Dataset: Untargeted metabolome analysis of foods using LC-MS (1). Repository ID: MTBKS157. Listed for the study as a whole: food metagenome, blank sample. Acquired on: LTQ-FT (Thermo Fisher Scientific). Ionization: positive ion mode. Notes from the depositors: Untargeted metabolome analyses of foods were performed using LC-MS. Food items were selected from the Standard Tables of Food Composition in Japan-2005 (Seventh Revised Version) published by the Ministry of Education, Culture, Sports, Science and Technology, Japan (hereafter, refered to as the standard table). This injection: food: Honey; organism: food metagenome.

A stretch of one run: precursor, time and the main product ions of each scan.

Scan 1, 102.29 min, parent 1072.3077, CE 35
mz,Rel. Int.
1055.3507,39
1054.7065,54
963.7056,34
559.5933,19
554.3990,100
489.3232,38
478.6855,79

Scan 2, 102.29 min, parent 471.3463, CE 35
mz,Rel. Int.
453.2396,100
435.4157,51
425.3613,12
423.3158,6
407.4317,6
397.4550,4
389.3928,4
387.3654,3
369.4425,7
339.2010,4
327.3879,9
309.8038,3
217.8179,3
205.1116,4

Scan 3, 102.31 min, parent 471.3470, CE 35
mz,Rel. Int.
453.9321,5
453.2118,100
441.2940,3
435.4586,64
425.2816,21
417.4050,10
408.4153,4
407.4905,8
383.2389,3
369.1439,4
323.2592,5
242.1884,4
221.0186,3
165.0287,4

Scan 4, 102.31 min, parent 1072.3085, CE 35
mz,Rel. Int.
1036.8733,60
1024.1462,37
997.3153,53
942.5627,62
928.8152,48
754.0626,32
730.7284,59
651.9552,46
603.2732,96
499.0790,47
432.0767,73
418.3893,43
334.1407,100

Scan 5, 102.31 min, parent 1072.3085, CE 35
mz,Rel. Int.
1064.4025,44
1056.7681,35
1055.7217,42
1046.2854,100
1018.0054,47
1002.5986,55
858.8568,72
828.6666,54
821.7644,68
743.8994,56
723.4633,49
664.7897,45
555.0660,72
467.0004,51

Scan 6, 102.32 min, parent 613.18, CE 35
mz,Rel. Int.
596.2097,14
595.3071,42
582.4485,7
580.9710,7
579.2639,8
507.3643,11
358.0954,41
357.0748,100
356.0607,67
355.1131,60
283.2835,18
269.0625,9
267.0505,10
222.1274,11

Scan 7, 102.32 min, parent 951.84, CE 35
mz,Rel. Int.
935.7934,100
934.0256,7
933.2241,9
916.3133,8
902.4859,4
865.7472,6
837.7840,5
797.0516,7
701.2217,5
697.6196,7
663.2079,4
461.2487,5
431.1552,26
429.3082,5

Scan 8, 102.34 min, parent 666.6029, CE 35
mz,Rel. Int.
649.7232,31
648.5634,100
635.1918,36
621.0356,28
586.6107,16
579.2127,22
571.8372,14
557.2305,14
521.5338,16
466.7180,19
377.2667,15
372.3151,16
330.0619,24
235.0424,24

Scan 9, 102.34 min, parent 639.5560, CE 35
mz,Rel. Int.
622.6819,13
621.4670,100
611.5963,32
524.7442,10
407.1298,15
406.3505,14
389.2325,96
387.2878,11
375.4635,13
371.4125,41
369.2380,16
319.1448,6
283.3206,7
229.2240,7

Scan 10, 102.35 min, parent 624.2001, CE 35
mz,Rel. Int.
606.2680,88
605.3472,100
553.2916,21
467.0967,9
458.4506,67
377.3905,28
355.2833,16
341.1555,8
297.1482,10
237.2798,10

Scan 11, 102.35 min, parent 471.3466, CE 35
mz,Rel. Int.
453.2809,100
448.1566,6
441.2285,9
435.3105,57
433.2951,9
425.5234,14
417.6621,7
407.3131,6
389.2938,10
379.2832,8
369.2009,6
343.2317,6
246.9986,7
205.2503,7

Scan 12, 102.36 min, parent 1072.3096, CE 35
mz,Rel. Int.
1057.8660,92
1055.1418,32
1054.0647,29
1001.4316,46
983.6799,51
973.2384,100
937.6294,33
849.8007,84
828.7482,33
756.3952,43
616.9899,85
559.4293,29
550.3030,79
518.3628,50

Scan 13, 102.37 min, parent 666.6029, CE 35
mz,Rel. Int.
649.2944,38
648.5230,100
635.3043,10
617.5189,31
610.7189,27
609.4766,23
565.3795,14
529.5023,17
487.4292,6
477.3762,6
445.4506,10
439.1603,26
384.1913,14

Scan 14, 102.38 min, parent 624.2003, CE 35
mz,Rel. Int.
606.5109,100
605.5145,84
604.5325,18
578.7478,25
565.3516,31
564.2830,35
561.2545,23
557.3901,21
549.7701,36
521.9469,24
479.7362,24
402.4847,20
371.1796,30
354.9895,71

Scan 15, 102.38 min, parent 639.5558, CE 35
mz,Rel. Int.
621.5720,100
611.5443,25
563.2765,9
561.5444,6
469.6968,5
430.2794,10
407.0901,12
389.1934,55
387.4629,11
375.2227,6
371.3054,26
369.4551,11
233.0312,5
215.0688,7

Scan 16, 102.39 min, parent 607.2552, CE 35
mz,Rel. Int.
590.2994,5
589.4492,5
580.3869,24
579.3840,79
575.5162,2
561.5962,5
548.3626,26
547.3744,100
529.2652,3
520.4457,2
519.4030,11
487.3954,6
442.2789,1
345.1857,2

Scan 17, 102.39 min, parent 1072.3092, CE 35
mz,Rel. Int.
1054.7844,33
1040.6570,77
1035.9390,27
1028.1414,53
999.7621,63
967.6802,89
936.5693,38
819.4954,28
797.9167,100
789.9025,21
669.7037,59

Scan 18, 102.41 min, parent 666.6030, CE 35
mz,Rel. Int.
649.7546,32
648.7498,100
635.5878,15
630.2937,18
617.6865,20
601.4435,17
599.0957,12
519.5723,15
499.4678,12
466.7613,12
393.3925,14
370.0676,13
325.3208,15
311.3711,28

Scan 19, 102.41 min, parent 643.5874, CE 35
mz,Rel. Int.
626.4222,100
625.4296,76
612.1265,18
607.4969,32
595.8329,73
594.2751,41
573.0695,18
568.2845,21
512.5400,25
459.3899,18
456.2778,16
434.1733,23
391.3432,18
301.0591,28

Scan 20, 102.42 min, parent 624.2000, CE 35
mz,Rel. Int.
606.6155,65
605.5007,100
592.7121,34
591.2778,24
587.8692,24
581.4364,29
567.4236,18
564.0970,17
553.3528,31
546.5077,20
498.4013,16
371.2348,18
355.0889,60
315.2899,17

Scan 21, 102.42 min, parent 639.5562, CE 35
mz,Rel. Int.
622.8578,12
621.4536,100
611.5067,21
608.1054,12
603.6400,15
416.3939,7
406.8189,14
401.0950,9
389.3512,40
387.2216,9
371.3266,27
369.3364,12
299.2307,9
233.1264,12

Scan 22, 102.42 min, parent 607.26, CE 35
mz,Rel. Int.
589.4764,6
580.4935,26
579.4128,100
576.3934,3
575.4688,3
574.3578,3
563.3798,2
548.2366,27
547.3169,94
520.2062,3
519.3666,11
517.4409,3
501.4756,3
487.4571,2

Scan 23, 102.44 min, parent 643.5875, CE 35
mz,Rel. Int.
626.4330,77
625.5534,100
607.5743,8
597.3232,9
594.3301,9
583.1221,12
576.3881,10
573.2396,22
433.9655,13
425.0939,14
305.2052,11
287.2910,10
281.7211,14
271.1110,9

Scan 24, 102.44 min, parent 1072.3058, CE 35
mz,Rel. Int.
1060.3832,9
1055.7444,57
1053.9604,100
1035.7795,16
1018.5896,19
966.8572,15
843.1055,11
789.9983,9
727.5511,12
624.6454,26
487.5750,19
345.3237,9

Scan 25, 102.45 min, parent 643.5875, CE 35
mz,Rel. Int.
627.2890,62
626.3600,25
609.4787,14
599.5499,19
567.8579,10
550.1545,12
547.3387,54
523.2996,100
506.0327,10
500.5347,20
355.2206,29
247.2551,11
217.1012,8

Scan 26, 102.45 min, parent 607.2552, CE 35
mz,Rel. Int.
589.4662,9
588.6144,3
580.4903,17
579.4494,99
576.4583,3
575.2878,3
562.4543,3
549.6575,2
548.3616,25
547.3853,100
534.4037,1
529.3817,3
520.5390,3
519.4266,13

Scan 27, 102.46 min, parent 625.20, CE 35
mz,Rel. Int.
607.6244,11
606.7540,7
593.4872,2
589.2277,4
581.2825,3
540.9545,3
509.3079,2
431.2408,2
391.1187,14
373.2850,100
371.1958,6
355.0551,9
353.3523,4
267.0431,2

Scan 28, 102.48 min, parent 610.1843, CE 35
mz,Rel. Int.
594.7598,18
593.5852,8
373.0832,8
372.1480,6
357.1211,100
356.0746,80
355.1056,99
283.3376,7
282.0645,6
281.1598,14
269.0406,14
268.0384,8
267.0205,20
222.2009,6

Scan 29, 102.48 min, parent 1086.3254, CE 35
mz,Rel. Int.
565.0042,84
477.5015,100

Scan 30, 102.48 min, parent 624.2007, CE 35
mz,Rel. Int.
608.1951,100
581.6478,48
579.6687,38
569.0718,22
561.5930,47
517.5922,33
480.1002,29
473.0778,26
407.3184,45
391.2892,24
372.8995,55
355.3913,35
293.2455,27
279.2040,28

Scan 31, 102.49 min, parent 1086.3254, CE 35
mz,Rel. Int.
1071.6952,40
1051.4763,30
1044.0991,44
1025.1760,83
855.8845,39
673.6320,47
445.8456,38
445.2197,93
429.9781,30
429.3459,69
369.2791,60
354.9636,69
341.1163,100
325.2809,65

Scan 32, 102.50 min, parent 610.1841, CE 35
mz,Rel. Int.
592.7247,3
591.5247,5
581.4363,1
576.9429,5
415.1379,3
371.0734,4
355.0977,100
339.2230,1
284.9767,2
281.1263,9
267.1075,14
251.1448,1
221.1311,4

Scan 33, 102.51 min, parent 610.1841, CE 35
mz,Rel. Int.
595.0821,13
593.5051,7
579.1707,5
578.2806,7
372.7773,5
371.9250,7
357.1176,69
356.0963,99
355.0794,100
283.0842,8
281.1996,7
269.1414,10
267.0443,15
221.1429,8

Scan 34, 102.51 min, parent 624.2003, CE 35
mz,Rel. Int.
607.6465,19
607.0056,50
597.4350,19
593.1771,15
578.4957,12
575.2954,42
556.5757,11
552.8257,14
524.2094,14
448.8553,15
373.1779,100
356.0240,39
271.8395,13
255.0598,14

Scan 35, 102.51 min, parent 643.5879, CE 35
mz,Rel. Int.
626.9383,100
616.6338,11
577.3291,9
573.7010,6
523.2474,49
492.7151,7
479.4230,10
474.4246,7
434.9846,6
405.6890,6
372.9974,6
288.8744,6
285.2019,6
277.1749,9

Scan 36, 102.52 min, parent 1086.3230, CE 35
mz,Rel. Int.
1069.5526,27
921.1190,15
751.2803,42
732.7905,14
727.2538,58
563.2171,16
430.1145,18
371.1605,100
341.8638,42
329.3991,30

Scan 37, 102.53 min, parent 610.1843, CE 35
mz,Rel. Int.
592.8617,2
591.6992,3
576.9742,3
489.1147,2
371.0258,4
355.1060,100
281.0601,10
267.0673,11
221.1597,3

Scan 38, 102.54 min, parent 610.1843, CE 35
mz,Rel. Int.
595.3713,10
594.5258,6
578.8892,9
577.9248,5
373.0770,7
357.0621,86
356.0712,100
355.0908,92
283.1719,7
281.1680,7
269.0421,10
268.0057,11
267.0707,24
221.1191,10

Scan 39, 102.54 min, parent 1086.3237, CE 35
mz,Rel. Int.
1069.2998,53
1039.8219,61
1027.4727,77
995.8779,61
831.4865,94
817.6016,56
754.9114,62
737.2502,48
715.5325,100
503.0190,82
429.2148,89
420.8366,67
370.8327,71
330.2167,46

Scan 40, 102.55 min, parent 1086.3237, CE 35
mz,Rel. Int.
1071.8611,81
1069.6396,25
1038.6427,29
945.4525,44
821.4916,38
803.6307,24
582.8132,56
578.0627,15
503.1228,27
430.9633,25
429.0017,27
371.0717,15
355.2255,100

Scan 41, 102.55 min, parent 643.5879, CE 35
mz,Rel. Int.
627.3375,100
626.6068,90
613.1126,18
599.5806,9
595.1864,19
584.9501,7
558.2311,14
523.1470,90
509.3149,12
435.2400,13
408.8422,7
288.0953,13
287.3455,8
265.1512,8

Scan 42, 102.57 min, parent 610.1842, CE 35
mz,Rel. Int.
593.2024,1
592.5593,4
591.5305,2
576.8196,2
489.1005,1
415.0605,1
371.2200,2
355.0573,100
284.9012,2
281.2607,6
267.0560,16
250.7917,2
221.1360,4

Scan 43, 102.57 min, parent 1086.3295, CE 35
mz,Rel. Int.
1071.3239,76
1068.8939,75
1068.1450,49
1020.5610,19
1019.2363,31
950.8477,37
817.4803,29
648.3190,95
501.5818,29
445.1288,100
429.0933,31
355.2508,20
342.3086,18
340.9067,41

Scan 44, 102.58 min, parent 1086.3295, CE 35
mz,Rel. Int.
1026.7273,88
999.3367,52
967.6844,56
926.7042,57
909.3716,55
737.8942,50
504.1849,38
430.1113,100
428.9121,43
406.2629,42
370.6910,87
355.2949,74
348.8169,78
341.1173,42

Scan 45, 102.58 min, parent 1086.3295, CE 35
mz,Rel. Int.
1053.4534,54
756.3972,57
737.3622,21
429.0237,43
370.8590,100
341.3795,17

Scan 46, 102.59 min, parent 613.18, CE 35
mz,Rel. Int.
596.1686,10
595.3293,31
579.8125,15
545.6329,7
407.4661,9
389.7261,8
358.1134,34
357.1180,100
356.1339,80
354.9792,39
283.2743,10
282.2066,6
269.0334,23
266.9076,11

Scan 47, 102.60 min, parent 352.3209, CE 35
mz,Rel. Int.
335.2949,100
317.3925,4
251.2989,1
212.2067,1
123.1374,1

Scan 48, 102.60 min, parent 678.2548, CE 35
mz,Rel. Int.
661.8486,2
661.1091,100
659.4998,1
636.4372,2
633.6437,2
621.6508,2
620.8682,3
589.0355,10
403.0228,1

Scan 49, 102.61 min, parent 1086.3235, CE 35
mz,Rel. Int.
1070.2559,29
1068.6023,100
1054.5393,77
1049.4752,45
1032.5803,84
1010.8282,59
911.2705,86
865.9648,78
863.3995,49
799.7195,65
751.0475,74
445.1336,49
429.1906,85
355.3816,44

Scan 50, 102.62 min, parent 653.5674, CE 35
mz,Rel. Int.
635.5745,100
579.2334,9
525.6275,8
523.2997,24
499.1140,12
443.4380,21
423.8721,9
401.2943,35
389.0634,12
383.3105,41
373.3458,13
332.9966,16
323.2040,8
201.1271,18

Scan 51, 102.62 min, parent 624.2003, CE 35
mz,Rel. Int.
608.8344,22
595.6608,6
589.7182,12
522.6866,12
490.9807,11
410.3881,12
390.9806,14
374.2100,31
373.2244,100
371.3252,12
357.1541,9
355.1290,7
281.1219,6
193.2436,8

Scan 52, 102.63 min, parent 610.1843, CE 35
mz,Rel. Int.
592.6241,3
577.1107,2
489.0084,2
415.9581,1
415.0042,1
371.0184,8
356.1495,45
355.0750,100
282.1664,2
281.0853,8
268.0604,3
267.0800,15
250.8650,1
221.1054,2

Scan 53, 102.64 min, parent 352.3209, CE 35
mz,Rel. Int.
335.2872,100
317.3669,6
299.3009,3
279.1929,1

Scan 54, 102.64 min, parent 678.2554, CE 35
mz,Rel. Int.
661.2115,100
660.5637,9
646.4166,1
642.5224,2
588.9095,6
473.3932,2

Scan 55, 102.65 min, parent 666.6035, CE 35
mz,Rel. Int.
649.7689,100
649.1069,85
623.6801,30
608.1769,32
597.3325,18
583.5988,10
579.5941,18
483.0306,12
457.4386,10
389.2345,40
369.2974,20
337.7512,13
311.1884,19
308.3034,17

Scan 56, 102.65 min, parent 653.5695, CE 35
mz,Rel. Int.
635.5408,100
623.5585,14
599.6030,25
586.5594,16
576.5262,15
505.3467,10
481.1829,9
409.7894,28
401.1511,54
389.1823,40
382.9867,15
373.3903,9
299.1099,20
200.9236,12

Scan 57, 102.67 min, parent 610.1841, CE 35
mz,Rel. Int.
593.6064,2
592.5812,3
578.1031,4
576.8900,3
414.9880,2
372.0146,2
370.9978,7
356.0630,50
355.0703,100
282.1317,4
281.1052,9
268.0164,7
266.9828,16
221.0683,5

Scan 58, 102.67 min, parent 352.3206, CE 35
mz,Rel. Int.
335.2401,100
317.3456,5
299.3657,2
289.1733,1
179.1255,1

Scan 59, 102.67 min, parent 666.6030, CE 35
mz,Rel. Int.
649.8793,100
587.7871,52
583.3192,19
574.0150,49
530.6666,42
487.3516,46
480.3984,28
389.1234,40
311.2352,54

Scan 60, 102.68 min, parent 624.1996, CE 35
mz,Rel. Int.
608.6313,76
607.6157,100
563.0831,19
522.4849,19
509.6073,18
464.3362,24
442.4908,40
414.0641,26
396.3385,52
379.0040,58
373.9703,18
373.2988,88
355.2020,65
255.2380,34
